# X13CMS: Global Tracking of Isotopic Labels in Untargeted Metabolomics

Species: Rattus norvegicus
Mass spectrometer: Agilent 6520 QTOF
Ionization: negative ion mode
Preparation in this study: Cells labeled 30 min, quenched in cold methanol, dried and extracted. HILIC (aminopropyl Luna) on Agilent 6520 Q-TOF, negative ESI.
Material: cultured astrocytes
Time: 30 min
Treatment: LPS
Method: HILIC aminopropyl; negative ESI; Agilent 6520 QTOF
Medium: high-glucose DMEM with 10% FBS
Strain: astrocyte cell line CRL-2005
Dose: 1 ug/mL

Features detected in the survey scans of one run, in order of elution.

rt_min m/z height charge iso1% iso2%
1.59 313.077 5.6e3 - - -
1.59 379.146 4.9e3 - - -
1.59 536.496 4.8e3 - - -
1.59 515.421 4.5e3 - - -
1.61 392.184 1.3e4 - - -
1.61 329.148 1.2e4 - - -
1.61 420.316 1.0e4 - - -
1.61 887.620 9.5e3 - - -
1.61 235.171 9.2e3 - - -
1.61 36.967 8.5e3 - - -
1.61 357.148 7.4e3 - - -
1.61 495.244 6.7e3 - - -
1.61 374.172 5.4e3 - - -
1.61 129.090 5.4e3 - - -
1.62 585.502 1.1e4 1 45 -
1.62 676.317 8.5e3 - - -
1.62 829.577 7.9e3 - - -
1.62 341.300 7.0e3 - - -
1.62 303.178 6.6e3 - - -
1.62 965.559 6.6e3 1 63 -
1.62 215.032 5.7e3 - - -
1.64 349.272 1.0e4 - - -
1.64 221.152 8.7e3 - - -
1.64 407.251 8.4e3 - - -
1.64 387.271 6.7e3 - - -
1.64 132.997 4.2e3 - - -
1.64 708.311 3.9e3 - - -
1.66 125.096 1.2e4 - - -
1.66 361.254 7.4e3 - - -
1.66 99.080 7.2e3 - - -
1.66 439.294 6.1e3 - - -
1.66 249.038 6.0e3 - - -
1.66 486.185 4.4e3 - - -
1.67 815.520 8.0e3 - - -
1.67 774.493 6.6e3 - - -
1.67 467.293 5.0e3 - - -
1.67 233.113 3.3e3 - - -
1.67 130.043 2.8e3 - - -
1.67 653.295 2.7e3 - - -
1.67 56.996 2.5e3 - - -
1.69 127.039 1.3e4 - - -
1.69 697.452 1.3e4 - - -
1.69 551.136 1.1e4 1 35 29
1.69 370.327 1.0e4 - - -
1.69 497.178 9.0e3 - - -
1.69 447.321 8.2e3 - - -
1.69 845.520 8.0e3 1 54 -
1.69 787.490 6.8e3 - - -
1.69 189.090 6.4e3 - - -
1.69 849.376 6.2e3 - - -
1.69 427.181 5.1e3 - - -
1.69 291.107 4.9e3 - - -
1.69 276.097 3.8e3 - - -
1.69 716.411 3.8e3 - - -
1.69 132.055 2.5e3 - - -
1.70 231.103 6.9e3 - - -
1.70 361.170 6.7e3 - - -
1.70 493.171 6.0e3 - - -
1.70 153.092 5.4e3 - - -
1.70 489.334 4.7e3 - - -
1.70 664.316 4.4e3 - - -
1.70 648.321 2.7e3 - - -
1.72 448.169 9.8e3 - - -
1.72 249.112 7.1e3 - - -
1.72 297.138 4.8e3 - - -
1.72 194.055 4.3e3 - - -
1.72 372.162 2.8e3 - - -
1.72 362.171 2.8e3 - - -
1.74 815.368 8.9e3 1 63 -
1.74 859.356 8.3e3 1 57 -
1.74 118.046 7.9e3 - - -
1.74 389.013 6.5e3 - - -
1.74 379.244 6.2e3 - - -
1.74 680.310 4.7e3 - - -
1.74 325.176 4.6e3 - - -
1.74 285.202 4.1e3 - - -
1.75 120.054 7.4e3 - - -
1.75 1065.478 6.8e3 1 71 -
1.75 223.129 6.8e3 - - -
1.75 225.148 5.9e3 - - -
1.75 57.035 3.7e3 - - -
1.75 327.196 3.0e3 - - -
1.75 443.174 3.0e3 - - -
1.75 262.086 2.6e3 - - -
1.77 133.011 1.2e4 - - -
1.77 159.137 8.7e3 - - -
1.77 99.044 7.6e3 - - -
1.77 143.105 7.3e3 - - -
1.77 457.289 7.2e3 - - -
1.77 74.993 6.7e3 - - -
1.77 108.021 5.9e3 - - -
1.77 732.278 4.1e3 - - -
1.77 113.989 3.9e3 - - -
1.77 278.105 3.0e3 - - -
1.77 140.986 2.9e3 - - -
1.78 401.160 1.1e4 - - -
1.78 142.033 1.0e4 - - -
1.78 122.035 9.8e3 - - -
1.78 181.085 9.6e3 - - -
1.78 894.578 9.5e3 - - -
1.78 892.564 8.8e3 - - -
1.78 136.049 6.6e3 - - -
1.78 140.070 6.5e3 - - -
1.78 896.588 5.6e3 - - -
1.78 211.068 5.1e3 - - -
1.78 793.396 4.4e3 - - -
1.78 764.366 3.5e3 - - -
1.78 194.057 3.3e3 - - -
1.78 153.088 3.2e3 - - -
1.78 374.172 3.1e3 - - -
1.78 139.067 3.1e3 - - -
1.78 729.386 3.0e3 - - -
1.78 151.065 2.9e3 - - -
1.80 106.040 9.8e3 - - -
1.80 111.045 7.2e3 - - -
1.80 128.992 5.9e3 - - -
1.80 143.068 5.0e3 - - -
1.80 129.088 4.3e3 - - -
1.80 864.551 3.6e3 - - -
1.80 177.082 3.5e3 - - -
1.80 243.138 3.5e3 - - -
1.80 185.148 2.9e3 - - -
1.81 249.166 1.2e4 - - -
1.81 840.546 7.2e3 - - -
1.81 129.055 7.0e3 - - -
1.81 192.069 3.3e3 - - -
1.81 317.165 2.7e3 - - -
1.81 878.560 2.5e3 - - -
1.83 211.126 4.0e3 - - -
1.83 832.567 3.6e3 - - -
1.84 816.555 1.2e4 1 57 -
1.84 806.558 6.8e3 1 49 -
1.84 712.389 6.3e3 - - -
1.84 826.520 6.2e3 - - -
1.84 854.550 5.6e3 - - -
1.84 116.035 5.6e3 - - -
1.84 804.556 5.6e3 - - -
1.86 101.058 8.0e3 - - -
1.86 419.313 7.1e3 - - -
1.86 117.089 6.5e3 - - -
1.86 115.074 5.8e3 - - -
1.86 219.099 4.3e3 - - -
1.86 259.148 3.8e3 - - -
1.86 100.040 3.5e3 - - -
1.86 70.030 3.5e3 - - -
1.88 137.059 8.2e3 - - -
1.88 111.049 4.8e3 - - -
1.88 43.019 2.9e3 - - -
1.89 616.322 1.2e4 1 40 -
1.89 644.956 9.8e3 - - -
1.89 762.515 9.7e3 - - -
1.89 544.961 9.0e3 - - -
1.89 694.950 8.8e3 - - -
1.89 744.947 8.0e3 - - -
1.89 750.532 7.7e3 1 48 -
1.89 1037.647 7.2e3 - - -
1.89 794.943 6.9e3 - - -
1.89 407.220 6.1e3 - - -
1.89 987.630 6.0e3 - - -
1.89 1051.641 5.9e3 - - -
1.89 844.940 5.7e3 - - -
1.89 894.936 5.2e3 - - -
1.89 494.323 5.2e3 - - -
1.89 545.314 3.5e3 - - -
1.89 789.536 3.4e3 - - -
1.89 797.518 3.3e3 - - -
1.89 130.085 3.2e3 - - -
1.89 131.034 3.0e3 - - -
1.89 401.309 3.0e3 - - -
1.89 904.557 2.9e3 - - -
1.89 798.507 2.8e3 - - -
1.91 746.499 1.1e4 1 61 -
1.91 484.300 1.1e4 - - -
1.91 530.291 1.1e4 1 34 -
1.91 594.958 9.8e3 - - -
1.91 722.500 8.5e3 1 50 32
1.91 706.391 7.4e3 - - -
1.91 714.490 7.2e3 - - -
1.91 494.965 7.1e3 - - -
1.91 588.298 6.3e3 - - -
1.91 774.527 6.3e3 1 62 -
1.91 738.492 6.2e3 1 57 -
1.91 489.288 5.9e3 - - -
1.91 720.403 5.9e3 - - -
1.91 772.513 5.9e3 - - -
1.91 367.353 5.7e3 - - -
1.91 444.969 5.7e3 - - -
1.91 773.521 5.5e3 - - -
1.91 788.514 5.1e3 - - -
1.91 532.301 4.4e3 - - -
1.91 431.315 4.1e3 - - -
1.91 696.327 4.0e3 - - -
1.91 743.520 4.0e3 - - -
1.91 745.486 3.7e3 - - -
1.91 702.397 3.7e3 - - -
1.91 796.515 3.3e3 - - -
1.91 740.507 3.3e3 - - -
1.91 614.326 3.2e3 - - -
1.91 728.397 3.1e3 - - -
1.91 777.534 2.7e3 - - -
